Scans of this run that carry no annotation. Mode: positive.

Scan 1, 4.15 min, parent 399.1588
# m/e;Height
94.0693;36
106.0633;65
115.0493;31
120.0763;32
128.0503;108
143.0800;1000
144.0809;52
173.0743;44
174.0583;86
177.0706;57
262.1159;48
280.1470;34
304.1093;122
324.1363;83
328.1169;33
329.1935;39
391.1417;39
397.2350;57

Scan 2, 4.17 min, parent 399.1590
# m/e;Height
82.0647;34
103.0398;43
104.0489;35
105.0365;39
106.0618;68
130.0590;34
132.0779;69
143.0793;1000
144.0840;81
174.0605;82
191.0822;119
246.1536;52
261.1003;58
304.1114;124
306.1093;53
324.1383;76
329.3291;53
399.1595;67

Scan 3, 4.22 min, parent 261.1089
# m/e;Height
142.9852;65
150.0968;39
185.1334;65
201.2093;94
205.1475;48
214.2149;74
225.1852;51
236.8864;55
238.0334;55
240.1133;69
261.1073;1000

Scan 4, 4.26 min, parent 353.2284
# m/e;Height
95.0840;34
95.8990;45
109.0661;50
111.0630;36
129.0663;42
159.1203;69
170.1149;40
177.1286;46
182.1057;44
187.0399;40
209.1573;41
214.1820;44
252.1521;44
280.1130;42
299.2117;50
313.2162;60
344.1524;62
353.2263;1000

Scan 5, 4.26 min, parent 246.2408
# m/e;Height
106.9989;46
122.0459;65
122.0724;54
123.0544;65
133.1044;48
142.1660;65
158.9528;42
159.0347;50
199.0342;40
205.0611;44
210.0431;77
226.2136;54
227.1882;145
228.2309;177
233.1330;58
235.1315;81
242.1324;52
246.2409;1000

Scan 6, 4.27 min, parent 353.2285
# m/e;Height
82.0742;22
95.0846;29
105.0711;31
128.0604;20
159.1161;28
161.0940;19
161.1299;25
173.1289;45
180.1016;21
205.1281;28
271.1053;22
275.2039;25
291.1990;21
299.7030;21
310.1683;22
344.6833;20
351.2067;30
353.2273;1000

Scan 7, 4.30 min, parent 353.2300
# m/e;Height
101.1026;46
107.0828;65
139.0935;67
143.0827;75
145.1004;94
147.1158;85
154.8916;49
159.1177;58
166.0703;49
204.0976;48
207.0297;51
209.1557;54
268.1487;64
282.7189;61
322.1600;87
343.1574;62
351.1234;52
353.2298;1000

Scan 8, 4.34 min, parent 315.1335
# m/e;Height
85.0265;52
135.1174;34
136.0780;40
148.0723;34
174.0851;75
175.0923;40
190.0820;38
199.0823;57
213.1032;51
216.1169;39
229.1405;39
231.1049;36
259.0223;43
269.1302;35
272.1128;42
273.1182;51
279.2321;35
315.1305;1000

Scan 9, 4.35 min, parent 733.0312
# m/e;Height
89.0589;110
100.1069;117
101.1113;113
188.0848;120
213.1010;155
223.1244;127
269.1278;134
271.1343;113
297.1044;124
300.0843;107
357.2623;113
357.2974;206
437.1781;117
437.2946;120
477.7445;134
729.8037;113
731.4535;131
733.0293;1000

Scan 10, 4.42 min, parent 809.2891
# m/e;Height
133.0848;213
229.1079;99
240.1208;109
241.1402;185
253.1368;119
255.1106;152
268.1169;132
273.1328;154
281.1261;116
299.1401;129
323.1291;124
457.1579;119
459.1356;142
475.1686;327
500.2305;114
633.2542;235
807.4366;109
809.2960;1000

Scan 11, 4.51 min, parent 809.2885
# m/e;Height
116.0683;64
133.1013;90
148.0730;59
160.0407;57
186.0756;55
225.1027;106
226.0986;64
239.0782;62
255.1127;144
283.1433;106
299.1380;988
300.1406;129
513.1722;67
537.2348;101
603.1931;70
735.3229;62
765.0915;69
809.2906;1000

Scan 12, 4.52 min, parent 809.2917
# m/e;Height
255.1090;78
256.9741;76
271.1364;81
284.1154;131
286.1331;111
299.1378;460
301.1180;154
338.2428;106
343.1157;83
351.1355;99
429.1666;119
465.2367;81
593.3926;86
633.9915;88
732.7289;119
803.6497;88
806.4628;111
809.2936;1000

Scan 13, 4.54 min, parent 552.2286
# m/e;Height
100.1107;83
237.1453;87
251.0978;75
395.2233;443
396.2221;143
411.2354;88
413.2345;466
414.2350;181
431.2466;201
432.2407;123
493.1910;250
511.2032;291
512.2037;108
529.2148;1000
530.2178;273
531.2108;103
549.3689;131
550.1111;243

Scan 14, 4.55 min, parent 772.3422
# m/e;Height
89.0590;204
193.0476;534
237.0707;240
385.0937;1000
386.0902;172
429.1154;158
430.1168;147
431.1259;161
473.1373;258
561.2010;151
593.8943;151
616.3071;147
755.3078;444
756.3032;330
769.4527;165
769.4841;154
770.7280;147
772.3455;466

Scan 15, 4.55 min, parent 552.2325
# m/e;Height
133.1018;65
144.0744;72
201.1612;106
264.0782;67
357.2758;77
363.1832;60
393.2088;76
395.2236;209
413.2328;797
431.2444;215
449.2610;65
493.1917;241
494.1884;63
511.2074;393
512.2037;106
529.2141;1000
530.2155;190
550.1060;215

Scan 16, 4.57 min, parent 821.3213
# m/e;Height
89.0595;32
188.0676;38
280.9919;46
315.1483;59
326.2146;38
353.2253;40
385.0890;69
386.0974;121
397.2770;68
552.2064;38
571.2426;32
585.2621;34
674.1746;32
689.2430;38
800.3349;39
817.3596;51
818.3558;39
821.3188;1000

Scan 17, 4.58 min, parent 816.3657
# m/e;Height
133.0849;110
134.0896;62
193.0479;165
267.1058;64
268.0442;57
288.1757;57
291.1498;57
334.1382;64
341.0635;58
357.2642;65
385.0901;1000
386.0955;292
429.1226;234
473.1368;67
510.0483;58
799.3336;156
800.3527;103
816.3652;481

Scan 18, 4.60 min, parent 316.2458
# m/e;Height
85.0269;311
86.0292;65
129.0732;74
133.0666;68
135.1166;62
144.1008;65
153.0927;92
163.0034;89
181.1600;80
195.1196;95
209.0920;98
225.0622;65
245.1595;74
259.1400;71
271.0885;65
275.0124;68
277.1409;56
316.2466;1000

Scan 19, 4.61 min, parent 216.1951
# m/e;Height
109.0938;40
122.0701;36
122.1088;49
171.0788;45
173.1346;36
174.1483;45
174.1832;631
194.1554;38
197.1127;47
198.1903;42
216.1934;1000

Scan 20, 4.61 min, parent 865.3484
# m/e;Height
89.0559;68
133.0815;98
180.0953;60
193.0506;135
201.1582;60
301.1617;68
357.2665;100
385.0945;73
399.1834;70
429.1104;81
431.2277;60
482.0676;66
628.2623;62
668.3175;66
850.3701;64
861.3840;162
862.0142;75
865.3477;1000

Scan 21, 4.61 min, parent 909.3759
# m/e;Height
133.0891;45
142.9412;65
148.9931;45
180.0956;41
287.1505;55
341.0748;41
357.2615;55
385.0784;85
398.2564;52
430.1237;45
440.1884;42
457.2171;44
498.2065;66
508.2512;49
564.1890;56
785.4332;47
905.4219;109
909.3775;1000

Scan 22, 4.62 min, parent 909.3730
# m/e;Height
89.0567;102
149.0130;61
193.0490;77
305.1400;58
355.2727;74
385.0822;54
386.0735;60
521.2658;60
567.2521;58
587.2021;96
729.2984;65
791.7939;58
892.4491;56
905.4149;163
906.4457;107
907.4077;61
907.4810;72
909.3763;1000

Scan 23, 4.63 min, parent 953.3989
# m/e;Height
94.9460;87
193.0508;94
266.1240;78
316.1430;96
385.0909;346
386.1049;104
387.0929;94
429.1093;96
430.1152;108
497.2246;92
526.7602;80
581.2379;78
583.1239;78
680.6350;78
932.4495;78
949.4497;151
950.4364;80
953.4031;1000

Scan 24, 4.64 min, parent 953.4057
# m/e;Height
133.0852;90
203.0604;53
215.1785;67
295.2037;59
301.1515;88
335.1299;53
343.1726;61
381.1678;82
471.1347;53
487.2512;57
605.2386;84
647.3107;90
807.3307;55
933.4392;57
949.4506;181
950.4451;63
951.4646;133
953.4016;1000

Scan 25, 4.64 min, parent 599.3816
# m/e;Height
115.0197;100
141.0194;116
149.1263;268
161.0708;109
177.1117;118
199.1226;173
257.2182;142
285.1262;121
299.1377;1000
300.1375;187
303.1360;109
351.3140;114
369.3183;116
370.3158;109
387.3266;490
388.3274;348
545.3511;232
563.3655;147

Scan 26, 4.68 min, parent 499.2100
# m/e;Height
97.0633;101
109.0567;93
128.1003;107
142.9368;1000
144.9310;121
166.0655;79
176.1469;81
198.0838;84
203.1804;79
233.1465;81
317.1655;79
321.2523;104
387.2273;101
395.2126;115
483.3455;81
496.7714;90
497.3795;129
499.2050;171

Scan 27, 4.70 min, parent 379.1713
# m/e;Height
81.0700;149
121.0994;824
122.1016;170
130.0743;111
139.1041;121
176.0742;111
177.1247;232
184.9274;118
227.2000;145
237.1474;329
241.1442;332
248.9136;114
301.1645;467
302.1714;232
321.1649;197
324.2253;121
353.2591;111
379.1685;1000

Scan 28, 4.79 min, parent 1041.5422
# m/e;Height
137.0951;102
241.1236;116
253.1321;96
301.1276;102
357.2850;139
432.2728;198
469.2488;96
488.2003;99
585.3070;112
631.3405;96
633.2527;1000
634.2591;419
638.3152;122
661.7117;116
698.1874;106
707.7718;92
820.3032;191
888.5597;102

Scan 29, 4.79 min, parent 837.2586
# m/e;Height
212.1513;65
213.1635;97
245.1488;60
337.2526;60
355.2627;1000
356.2645;449
373.2731;961
374.2750;253
391.2780;79
426.3221;463
427.3215;97
431.2764;931
432.2777;188
449.2816;68
817.5817;296
818.5850;336
819.5807;81
837.2529;106

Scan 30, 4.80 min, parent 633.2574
# m/e;Height
227.0812;97
229.0799;104
229.1351;107
238.9717;131
240.0863;124
249.0509;121
257.1167;93
273.1263;100
299.1065;109
299.1419;264
300.1457;121
301.1500;143
315.1583;119
411.1947;185
487.2268;104
510.1768;126
563.7992;93
633.2548;1000

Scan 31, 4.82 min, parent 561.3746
# m/e;Height
95.0857;352
117.0885;667
133.0877;306
159.0197;315
164.9171;602
211.1290;278
221.0152;352
233.1711;389
258.2224;287
302.0985;426
385.3484;389
405.2411;481
409.2982;278
542.3991;278
558.1971;287
558.2993;324
559.2993;491
561.3796;1000

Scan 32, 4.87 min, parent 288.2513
# m/e;Height
83.0835;95
120.0609;39
135.9332;77
151.1146;85
151.1440;46
153.1251;44
197.1091;48
227.1939;81
242.2441;114
243.2450;39
244.2989;43
270.2038;33
270.2368;128
271.2455;54
271.8030;37
288.2505;1000

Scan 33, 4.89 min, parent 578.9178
# m/e;Height
189.0915;156
237.0540;214
237.1023;114
238.1055;136
265.0483;413
269.1253;114
297.1235;684
299.1335;198
372.8185;1000
391.9545;188
397.2442;229
415.2539;271
495.2120;323
513.2161;755
514.2224;226
531.2261;116
554.2416;140
560.9092;279

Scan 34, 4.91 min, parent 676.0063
# m/e;Height
86.0947;92
130.0482;82
131.0892;104
136.9206;73
163.1515;66
246.9804;73
317.1720;73
372.4491;75
415.2907;73
475.1643;92
540.2224;92
593.7067;73
603.3141;75
612.2631;75
655.4155;82
656.0204;68
673.3774;139
676.0048;1000

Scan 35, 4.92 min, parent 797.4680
# m/e;Height
133.0905;226
141.0161;593
145.0496;232
159.0273;280
163.0577;303
175.1443;246
190.1701;273
217.1893;273
247.2011;407
423.3648;633
424.3756;424
441.3686;1000
442.3745;434
599.3834;252
600.3923;232
617.4043;249
636.4138;195
797.4739;751

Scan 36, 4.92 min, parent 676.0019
# m/e;Height
99.0384;60
161.0717;86
186.0861;65
230.2431;67
231.2188;77
254.1474;65
320.1048;61
348.2167;58
376.2354;63
398.8384;65
433.7361;60
497.7038;58
499.0785;65
503.3801;69
598.2643;58
655.2581;84
671.3574;75
676.0012;1000

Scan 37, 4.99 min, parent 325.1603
# m/e;Height
81.0693;45
86.0947;27
95.0839;26
98.9797;77
109.1032;27
131.0818;28
141.1235;26
147.1141;27
201.1190;37
203.1757;33
211.1311;27
238.1343;31
265.1413;108
265.2332;28
266.1447;27
308.1553;34
323.1824;129
325.1609;1000

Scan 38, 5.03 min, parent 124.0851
# m/e;Height
81.0683;78
107.0603;49
113.9612;78
118.0382;52
124.0877;1000

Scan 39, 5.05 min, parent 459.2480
# m/e;Height
109.1036;117
161.0931;137
162.1079;304
260.0003;137
277.0090;224
297.1707;141
323.1787;114
354.2194;151
355.1233;244
356.1215;141
373.1294;227
391.1482;1000
396.1525;164
409.1572;461
414.1660;706
415.1574;137
456.3318;124
457.3307;167

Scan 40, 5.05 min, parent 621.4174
# m/e;Height
204.9700;79
245.9349;150
265.9415;75
269.9372;106
287.9481;97
289.9422;99
331.9524;147
351.9552;93
373.9644;118
393.9697;193
413.9730;101
455.9857;127
475.9895;151
477.9918;142
540.0071;365
558.0177;198
619.3450;83
621.4201;1000

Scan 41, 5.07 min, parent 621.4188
# m/e;Height
245.9359;138
247.9332;71
267.9413;67
269.9373;78
274.9295;96
289.9426;115
290.9262;72
331.9522;109
393.9688;105
413.9772;120
415.9738;76
455.9860;67
475.9933;128
477.9875;101
540.0068;244
558.0121;127
619.3501;153
621.4190;1000

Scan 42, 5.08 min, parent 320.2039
# m/e;Height
81.0685;297
105.0698;134
107.0772;74
123.1132;1000
124.0809;85
124.1185;279
137.1336;106
138.0938;92
151.1104;60
179.1414;228
181.1564;177
183.1351;177
243.1597;583
256.2625;67
261.1431;104
265.1462;62
301.2287;85
318.2974;221

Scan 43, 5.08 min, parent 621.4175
# m/e;Height
229.9219;96
243.9404;145
245.9357;168
247.9343;107
267.9412;134
269.9388;125
287.9485;103
289.9405;101
331.9507;112
393.9706;201
413.9709;126
455.9868;125
475.9915;129
477.9895;132
540.0040;411
558.0196;161
619.3522;210
621.4182;1000

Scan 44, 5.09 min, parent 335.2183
# m/e;Height
81.0689;42
128.1216;20
136.0479;55
155.1078;34
169.1073;34
201.1124;25
201.1456;34
209.1360;20
235.1284;25
245.0950;20
257.2071;31
290.1498;23
299.2235;30
313.1793;28
317.6624;37
319.2197;28
333.1950;58
335.2159;1000

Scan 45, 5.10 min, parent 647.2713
# m/e;Height
195.0772;135
205.0942;161
244.0910;243
255.1090;266
267.1127;141
293.1221;145
299.1405;941
300.1369;395
301.1108;135
316.1617;132
325.1603;178
333.2095;201
335.2196;635
369.1928;204
484.0473;132
644.2459;122
644.9965;135
647.2740;1000

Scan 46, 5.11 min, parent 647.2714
# m/e;Height
177.1111;51
190.0825;55
202.0738;51
271.1404;96
299.1367;422
300.1370;96
301.1063;129
301.1477;56
327.1292;79
333.1062;84
335.2188;73
345.1163;52
347.1541;73
351.1872;99
369.1945;59
441.1712;59
443.1756;67
647.2695;1000

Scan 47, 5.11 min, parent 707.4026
# m/e;Height
133.0814;67
169.1028;70
210.1433;80
260.2555;65
269.1031;92
295.2001;77
331.2032;77
373.2672;84
391.2809;87
413.2832;72
439.2581;92
449.1971;70
475.2943;63
530.3513;70
535.2817;65
556.2103;92
572.8269;63
707.4079;1000

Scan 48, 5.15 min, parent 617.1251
# m/e;Height
229.9198;297
245.9380;288
247.9282;549
268.9880;250
274.9286;227
289.9396;657
309.9489;241
311.9495;282
331.9540;521
332.9376;328
333.9446;233
351.9593;346
393.9691;497
455.9828;267
477.9949;334
540.0039;805
558.0164;273
617.1307;1000

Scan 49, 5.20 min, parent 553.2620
# m/e;Height
86.0978;55
89.0516;59
111.0782;69
131.0821;124
153.0914;57
159.1009;88
173.1297;143
213.1398;69
373.1974;103
434.2193;59
469.0507;67
493.2379;148
493.2770;81
495.2115;90
538.3076;62
549.3126;59
551.2449;109
553.2628;1000

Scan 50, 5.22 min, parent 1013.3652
# m/e;Height
95.0806;73
206.9262;103
281.0893;75
332.9828;88
343.1249;90
375.2659;70
386.2246;70
413.1749;65
430.2486;70
465.2986;90
482.2769;90
497.4589;75
516.3069;75
578.1459;85
666.1950;88
737.3891;68
758.2856;85
1013.3628;1000

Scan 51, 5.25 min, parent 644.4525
# m/e;Height
135.0812;74
181.1046;44
230.2447;1000
231.2506;142
281.1305;54
325.1593;50
335.1623;63
343.1318;133
343.2084;56
347.2082;43
353.1745;75
405.2400;46
415.2111;70
443.2666;66
538.6029;48
593.6645;47
641.3420;51
641.6592;44

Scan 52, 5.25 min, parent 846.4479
# m/e;Height
83.9907;108
95.0458;89
119.0840;747
127.0374;89
129.0533;127
135.0772;96
147.0682;99
149.0955;94
164.0124;87
173.1285;89
281.1375;164
415.1625;115
415.2125;1000
416.2129;200
417.2216;127
432.2358;584
437.1914;399
771.3444;92

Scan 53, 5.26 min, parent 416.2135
# m/e;Height
107.0818;46
119.0838;1000
120.0893;111
135.0802;204
147.0666;53

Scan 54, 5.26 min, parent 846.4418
# m/e;Height
119.0844;763
135.0789;356
140.9918;85
147.0655;121
177.1103;88
281.1385;322
357.1572;88
415.2080;1000
416.2114;147
418.3059;82
432.2378;559
433.2441;281
437.1839;234
438.1948;124
534.0131;82
534.8198;111
763.7748;142
787.9749;85

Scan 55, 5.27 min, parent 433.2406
# m/e;Height
88.9949;41
118.8528;40
119.0843;1000
135.0786;217
277.0046;43
281.1386;122
351.1302;59
367.6524;38
369.1466;76
387.1471;42
388.1470;40
389.8376;40
405.1589;116
406.1631;64
415.2071;188
416.2165;67
423.1660;37
428.1755;154

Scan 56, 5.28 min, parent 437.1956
# m/e;Height
89.0567;65
98.9877;67
129.0484;67
225.0390;65
243.1198;54
248.9741;48
261.9976;52
282.1454;62
294.9958;58
338.0980;50
347.8209;62
378.1443;69
389.1025;62
404.8938;58
405.1614;79
423.3084;50
435.2181;71
437.1940;1000

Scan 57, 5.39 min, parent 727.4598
# m/e;Height
133.0896;62
192.1002;66
205.0538;72
335.2165;261
337.2368;72
357.2794;82
358.2825;78
373.1423;94
415.2250;104
415.2798;1000
416.2878;428
433.2914;257
434.2989;64
609.2529;64
649.6885;68
685.2910;88
703.3022;74
725.3268;153

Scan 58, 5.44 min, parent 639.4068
# m/e;Height
141.0172;82
145.1015;83
161.0942;56
165.0896;1000
166.0919;167
235.1706;58
313.1858;62
345.2060;56
425.3461;89
427.3550;661
428.3604;154
429.3585;67
461.3532;62
559.2890;89
579.2844;89
581.2599;79
603.3990;97
636.3911;58

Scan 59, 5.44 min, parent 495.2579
# m/e;Height
159.1157;108
165.0188;123
165.0901;195
166.0931;126
175.1163;105
175.1432;141
183.1175;144
235.1655;129
295.1935;153
357.2726;129
373.1982;129
387.1471;117
430.4323;132
433.2156;156
435.2337;204
437.2105;123
453.1602;117
495.2551;1000

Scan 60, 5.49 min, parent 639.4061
# m/e;Height
137.0944;103
164.1069;35
165.0896;1000
166.0906;81
313.1758;40
345.2119;31
429.3711;51
445.3644;300
446.3705;47

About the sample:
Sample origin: Homo sapiens
Instrument: maXis impact HD
Material: stool (fecal swab)
Method: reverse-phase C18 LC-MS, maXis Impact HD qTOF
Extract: 90% ethanol-water
Project: American Gut Phase 1 - Metabolomics
